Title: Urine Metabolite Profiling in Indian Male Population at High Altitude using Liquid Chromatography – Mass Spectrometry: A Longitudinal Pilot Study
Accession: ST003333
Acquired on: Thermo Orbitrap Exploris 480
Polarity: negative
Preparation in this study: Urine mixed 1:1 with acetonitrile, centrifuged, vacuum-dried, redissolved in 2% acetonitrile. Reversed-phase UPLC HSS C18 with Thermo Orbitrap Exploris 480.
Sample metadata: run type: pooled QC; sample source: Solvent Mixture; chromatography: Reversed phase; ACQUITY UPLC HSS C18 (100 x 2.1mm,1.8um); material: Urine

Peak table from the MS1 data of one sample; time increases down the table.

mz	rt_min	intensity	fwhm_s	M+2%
269.138	5.68	2.6e6	13	-
584.106	5.68	2.3e6	4	-
389.144	5.68	1.9e6	18	-
357.118	5.70	1.8e7	6	-
375.074	5.70	8.2e6	5	-
581.153	5.70	7.8e6	5	-
130.087	5.70	4.6e6	5	-
325.092	5.70	4.5e6	4	-
243.032	5.70	4.0e6	5	-
521.186	5.70	3.3e6	4	-
221.045	5.70	3.0e6	4	-
265.118	5.70	2.4e6	5	-
317.032	5.70	2.0e6	5	-
252.087	5.70	1.9e6	7	-
113.061	5.72	8.9e6	5	-
590.154	5.72	8.6e6	4	-
383.043	5.72	8.1e6	5	-
242.012	5.72	4.8e6	6	-
457.170	5.72	4.8e6	6	-
680.265	5.72	4.3e6	4	-
499.137	5.72	4.1e6	4	-
755.295	5.72	3.6e6	4	-
508.138	5.72	3.5e6	4	-
325.139	5.72	3.3e6	5	-
207.065	5.72	3.2e6	7	-
665.174	5.72	3.1e6	6	-
781.310	5.72	3.0e6	4	-
441.175	5.72	2.5e6	5	-
205.107	5.72	2.0e6	4	-
515.122	5.73	1.5e7	4	-
605.234	5.73	1.4e7	4	-
251.012	5.73	1.2e7	7	-
506.122	5.73	4.5e6	6	-
220.061	5.73	4.5e6	5	-
274.111	5.73	4.2e6	4	-
109.029	5.73	3.9e6	8	-
391.079	5.73	2.9e6	5	-
270.007	5.73	2.7e6	5	-
135.008	5.73	2.3e6	10	-
151.040	5.75	9.2e6	3	-
203.092	5.75	7.4e6	4	-
230.012	5.75	7.2e6	5	-
255.086	5.75	6.9e6	4	-
706.281	5.75	6.8e6	5	-
107.050	5.75	6.0e6	3	-
218.045	5.75	4.8e6	4	-
345.118	5.75	3.2e6	6	-
491.212	5.75	2.9e6	5	-
215.128	5.75	2.5e6	5	-
174.055	5.75	2.4e6	4	-
288.090	5.75	2.2e6	5	-
328.103	5.77	7.1e6	4	-
240.980	5.77	4.9e6	5	-
512.212	5.77	4.7e6	4	-
616.168	5.77	4.2e6	8	-
311.076	5.77	3.2e6	6	-
558.163	5.77	2.2e6	9	-
807.327	5.77	2.0e6	9	-
367.102	5.78	1.1e7	5	-
206.045	5.78	1.1e7	5	-
415.123	5.78	1.1e7	5	-
399.164	5.78	8.8e6	6	-
230.102	5.78	5.8e6	4	-
322.092	5.78	5.5e6	4	-
164.071	5.78	4.6e6	5	-
367.066	5.78	4.5e6	5	-
337.092	5.78	4.0e6	5	-
331.102	5.78	3.8e6	5	-
318.064	5.78	3.6e6	5	-
212.092	5.78	3.3e6	4	-
227.996	5.80	1.5e7	7	-
369.081	5.80	1.5e7	9	-
334.092	5.80	8.5e6	5	-
343.138	5.80	7.4e6	19	-
213.076	5.80	6.9e6	7	-
123.045	5.80	4.6e6	10	-
338.087	5.80	3.0e6	6	-
169.086	5.80	2.5e6	7	-
418.152	5.80	2.4e6	5	-
548.215	5.82	1.5e7	5	-
246.097	5.82	4.9e6	4	-
572.142	5.82	4.3e6	5	-
331.139	5.82	3.2e6	31	-
415.159	5.82	3.2e6	12	-
228.087	5.82	2.9e6	5	-
729.223	5.82	2.9e6	5	-
301.139	5.82	2.5e6	5	-
316.139	5.82	2.5e6	4	-
353.086	5.82	2.5e6	6	-
239.059	5.82	2.3e6	4	-
603.275	5.84	1.3e7	4	-
278.106	5.84	1.1e7	5	-
575.142	5.84	8.3e6	7	-
306.101	5.84	6.1e6	15	-
262.074	5.84	5.2e6	4	-
613.223	5.84	5.2e6	4	-
325.092	5.84	4.6e6	4	-
719.274	5.84	3.9e6	4	-
731.274	5.84	3.8e6	5	-
615.275	5.84	3.6e6	4	-
763.301	5.84	3.0e6	5	-
475.144	5.84	2.4e6	5	-
225.124	5.84	2.0e6	4	-
248.095	5.84	2.0e6	6	-
318.101	5.84	2.0e6	7	-
391.033	5.85	6.0e6	8	-
332.116	5.85	6.0e6	9	-
385.113	5.85	5.9e6	5	-
405.211	5.85	5.1e6	5	-
303.107	5.85	3.1e6	6	-
275.058	5.87	1.1e7	9	-
159.066	5.87	9.8e6	11	-
369.118	5.87	8.5e6	5	-
261.043	5.87	8.1e6	6	-
299.076	5.87	7.2e6	5	-
229.017	5.87	5.1e6	6	-
230.996	5.89	6.8e6	6	-
402.183	5.89	6.1e6	6	-
461.201	5.89	4.8e6	7	-
387.165	5.89	4.5e6	5	-
375.165	5.89	3.5e6	29	-
231.032	5.89	2.7e6	6	-
385.149	5.89	2.5e6	16	-
357.154	5.89	2.1e6	9	-
327.107	5.90	1.2e7	5	-
279.098	5.90	1.1e7	5	-
285.133	5.90	9.8e6	6	-
417.175	5.90	8.7e6	5	-
471.185	5.90	6.6e6	5	-
237.089	5.90	5.8e6	4	-
347.170	5.90	5.5e6	18	-
299.113	5.90	4.8e6	4	-
162.022	5.90	4.5e6	8	-
311.160	5.90	4.3e6	5	-
139.112	5.90	3.9e6	5	-
113.061	5.90	3.9e6	6	-
183.102	5.90	3.8e6	6	-
245.102	5.90	3.8e6	5	-
157.123	5.90	3.8e6	5	-
377.180	5.90	3.2e6	27	-
254.996	5.90	3.2e6	7	-
346.095	5.90	3.1e6	4	-
273.133	5.90	3.0e6	9	-
231.087	5.90	2.8e6	4	-
372.184	5.90	2.7e6	4	-
359.097	5.90	2.5e6	7	-
242.102	5.90	2.5e6	5	-
301.996	5.90	2.2e6	6	-
325.139	5.90	2.2e6	5	-
244.118	5.90	2.0e6	4	-
260.095	5.90	1.9e6	5	-
347.133	5.92	1.6e7	5	-
236.092	5.92	1.0e7	5	-
172.097	5.92	9.9e6	5	-
419.154	5.92	5.6e6	17	-
215.128	5.92	4.8e6	5	-
430.189	5.92	4.2e6	4	-
303.144	5.92	4.2e6	6	-
451.099	5.92	4.1e6	5	-
261.133	5.92	3.5e6	5	-
446.220	5.92	3.2e6	4	-
230.139	5.92	2.0e6	4	-
155.107	5.92	2.0e6	5	-
393.139	5.92	1.9e6	20	-
257.012	5.94	1.0e7	7	-
397.112	5.94	8.7e6	4	-
391.159	5.94	4.4e6	12	-
445.170	5.94	4.3e6	14	-
170.081	5.94	3.9e6	3	-
320.116	5.94	3.6e6	5	-
339.107	5.94	2.3e6	6	-
447.222	5.94	2.2e6	12	-
209.064	5.94	2.2e6	5	-
130.087	5.94	2.2e6	4	-
175.097	5.94	2.1e6	8	-
431.165	5.94	1.9e6	7	-
212.092	5.95	8.4e6	4	-
230.102	5.95	8.1e6	4	-
245.138	5.95	7.7e6	6	-
295.129	5.95	6.3e6	5	-
278.106	5.95	5.7e6	4	-
146.045	5.95	4.7e6	5	-
195.102	5.95	4.7e6	6	-
157.086	5.95	4.2e6	6	-
614.208	5.95	4.1e6	5	-
444.204	5.95	3.8e6	4	-
387.092	5.95	2.0e6	5	-
436.218	5.97	1.3e7	5	-
383.043	5.97	1.1e7	5	-
275.022	5.97	1.0e7	7	-
355.066	5.97	7.2e6	4	-
593.106	5.97	6.5e6	5	-
615.181	5.97	4.2e6	4	-
197.081	5.97	4.1e6	10	-
335.170	5.97	3.5e6	4	-
646.179	5.97	2.4e6	5	-
710.227	5.97	1.9e6	7	-
243.123	5.98	8.6e6	9	-
275.113	5.98	7.7e6	4	-
393.175	5.98	5.7e6	6	-
429.081	5.98	5.3e6	5	-
263.095	5.98	4.9e6	8	-
321.108	5.98	4.9e6	5	-
224.092	5.98	4.3e6	4	-
246.991	5.98	4.3e6	9	-
438.085	5.98	3.5e6	4	-
386.063	5.98	3.2e6	6	-
429.212	5.98	3.0e6	8	-
701.181	5.98	2.5e6	4	-
313.176	5.98	2.5e6	5	-
754.253	5.98	2.5e6	5	-
209.081	5.98	2.4e6	6	-
303.097	5.98	2.3e6	5	-
383.097	5.98	2.3e6	4	-
473.201	5.98	2.1e6	18	-
243.032	6.00	1.2e7	6	-
349.149	6.00	1.0e7	5	-
369.081	6.00	6.1e6	5	-
376.142	6.00	3.2e6	6	-
386.126	6.00	2.7e6	4	-
329.159	6.00	2.6e6	6	-
155.071	6.00	2.5e6	4	-
355.138	6.00	2.5e6	15	-
319.139	6.00	2.3e6	11	-
402.121	6.00	2.3e6	4	-
449.201	6.00	1.9e6	9	-
305.105	6.02	1.4e7	5	-
189.076	6.02	1.2e7	4	-
213.076	6.02	1.2e7	5	-
429.175	6.02	1.1e7	12	-
307.139	6.02	9.5e6	4	-
372.184	6.02	8.9e6	4	-
687.165	6.02	6.1e6	5	-
333.154	6.02	5.5e6	17	-
427.159	6.02	4.9e6	14	-
469.079	6.02	4.4e6	5	-
453.139	6.02	4.0e6	6	-
421.170	6.02	3.3e6	14	-
429.139	6.02	2.7e6	5	-
277.118	6.02	2.4e6	4	-
399.092	6.02	2.4e6	5	-
120.012	6.02	2.3e6	5	-
388.142	6.02	2.0e6	5	-
311.076	6.04	8.1e6	4	-
403.196	6.04	7.6e6	13	-
648.155	6.04	6.9e6	4	-
208.097	6.04	5.4e6	6	-
293.015	6.04	3.2e6	5	-
740.238	6.04	2.7e6	4	-
487.217	6.04	2.6e6	5	-
240.123	6.04	2.4e6	5	-
696.212	6.04	2.0e6	4	-
273.043	6.05	1.7e7	5	-
540.207	6.05	1.0e7	4	-
531.124	6.05	1.0e7	4	-
183.066	6.05	1.0e7	5	-
252.087	6.05	9.9e6	5	-
682.233	6.05	9.7e6	4	-
405.175	6.05	8.0e6	17	-
257.048	6.05	8.0e6	5	-
459.185	6.05	6.5e6	10	-
298.074	6.05	5.9e6	5	-
319.048	6.05	4.4e6	4	-
254.102	6.05	3.9e6	7	-
381.131	6.05	3.3e6	4	-
139.076	6.05	2.3e6	4	-
696.248	6.05	2.2e6	5	-
431.154	6.05	2.2e6	5	-
366.158	6.05	2.1e6	5	-
228.980	6.05	2.1e6	7	-
548.215	6.05	2.0e6	4	-
231.123	6.05	1.9e6	8	-
327.155	6.07	9.5e6	4	-
202.054	6.07	8.4e6	4	-
172.097	6.07	8.2e6	5	-
229.017	6.07	7.1e6	5	-
355.102	6.07	6.9e6	6	-
524.085	6.07	5.0e6	3	-
327.071	6.07	5.0e6	4	-
203.128	6.07	5.0e6	10	-
413.107	6.07	3.7e6	7	-
443.154	6.07	2.5e6	19	-
107.050	6.09	1.6e7	3	-
247.118	6.09	6.6e6	4	-
533.168	6.09	5.3e6	6	-
125.060	6.09	4.0e6	4	-
356.043	6.09	2.9e6	4	-
378.166	6.09	2.5e6	5	-
199.804	6.10	9.8e6	9	-
333.118	6.10	7.7e6	13	-
255.086	6.10	3.5e6	6	-
566.179	6.10	3.2e6	4	-
201.801	6.10	3.1e6	7	-
549.126	6.12	1.2e7	4	-
397.002	6.12	1.2e7	9	-
537.163	6.12	3.7e6	5	-
339.071	6.12	3.5e6	5	-
218.996	6.12	3.2e6	7	-
615.173	6.12	3.1e6	10	-
645.184	6.12	2.8e6	6	-
555.079	6.12	2.6e6	4	-
338.087	6.12	2.3e6	4	-
547.184	6.12	2.1e6	15	-
557.131	6.12	2.1e6	4	-
591.210	6.12	2.0e6	7	-
601.121	6.12	2.0e6	9	-
601.158	6.12	1.9e6	5	-
565.158	6.12	1.9e6	5	-
202.108	6.14	1.2e7	5	-
687.194	6.14	1.0e7	4	-
587.178	6.14	8.7e6	8	-
617.189	6.14	8.7e6	8	-
631.204	6.14	8.6e6	6	-
392.046	6.14	8.2e6	10	-
702.223	6.14	6.8e6	5	-
589.194	6.14	6.0e6	8	-
217.976	6.14	5.5e6	6	-
226.388	6.14	5.5e6	7	-
589.158	6.14	4.2e6	13	-
527.084	6.14	3.8e6	5	-
521.131	6.14	3.5e6	5	-
559.147	6.14	2.5e6	5	-
617.224	6.14	2.3e6	8	-
569.133	6.14	2.0e6	6	-
375.020	6.15	1.4e7	9	13
266.963	6.15	9.1e6	9	-
802.127	6.15	6.4e6	7	-
243.134	6.15	4.2e6	7	-
653.209	6.15	3.9e6	6	-
531.152	6.15	3.2e6	8	-
649.215	6.15	2.4e6	8	-
557.095	6.15	1.9e6	6	-
381.121	6.15	1.9e6	7	-
593.189	6.17	1.2e7	6	-
405.175	6.17	1.1e7	5	-
725.210	6.17	6.2e6	5	-
535.147	6.17	4.1e6	9	-
537.196	6.17	3.3e6	4	-
633.184	6.17	2.6e6	17	-
657.183	6.17	2.6e6	4	-
605.189	6.17	2.1e6	8	-
678.183	6.17	2.1e6	4	-
398.005	6.17	2.0e6	7	-
357.118	6.18	1.7e7	8	7
215.092	6.18	1.6e7	5	-
165.055	6.18	1.1e7	5	-
376.102	6.18	8.4e6	4	-
559.111	6.18	8.3e6	9	-
420.078	6.18	7.7e6	9	-
706.218	6.18	7.4e6	4	-
471.095	6.18	7.2e6	5	-
186.999	6.18	6.8e6	10	-
564.116	6.18	6.6e6	5	-
635.199	6.18	6.1e6	7	-
157.086	6.18	5.5e6	5	-
567.171	6.18	4.8e6	4	-
619.205	6.18	3.6e6	10	-
605.152	6.18	2.5e6	15	-
488.078	6.18	2.0e6	9	-
360.137	6.20	1.1e7	5	-
643.168	6.20	7.7e6	4	-
545.131	6.20	7.0e6	7	-
455.154	6.20	6.1e6	6	-
341.123	6.20	6.1e6	5	-
295.129	6.20	5.3e6	5	-
529.137	6.20	3.8e6	5	-
603.173	6.20	2.5e6	12	-
723.194	6.20	2.2e6	5	-
312.144	6.20	2.0e6	4	-
591.173	6.22	1.3e7	6	-
618.203	6.22	5.1e6	8	-
673.215	6.22	3.6e6	4	-
692.217	6.22	2.1e6	4	-
687.194	6.23	1.7e7	4	-
370.095	6.23	1.5e7	5	-
230.996	6.23	1.4e7	5	-
189.012	6.23	1.2e7	10	-
708.212	6.23	4.7e6	5	-
485.201	6.23	3.7e6	5	-
560.082	6.23	3.6e6	4	-
743.140	6.23	2.8e6	7	-
187.017	6.23	2.2e6	14	-
113.024	6.25	9.1e6	9	-
589.111	6.25	9.1e6	4	-
172.097	6.25	6.3e6	6	-
226.390	6.25	5.8e6	16	-
754.253	6.25	3.7e6	4	-
570.217	6.25	3.6e6	4	-
174.055	6.25	3.4e6	4	-
780.269	6.25	3.1e6	5	-
723.163	6.25	2.9e6	4	-
700.244	6.25	2.4e6	4	-
242.996	6.25	2.3e6	5	-
351.084	6.25	2.2e6	4	-
696.248	6.25	1.9e6	5	-
633.220	6.27	1.7e7	7	-
561.126	6.27	1.0e7	6	-
632.207	6.27	8.9e6	4	-
796.301	6.27	8.8e6	4	-
111.081	6.27	8.3e6	6	-
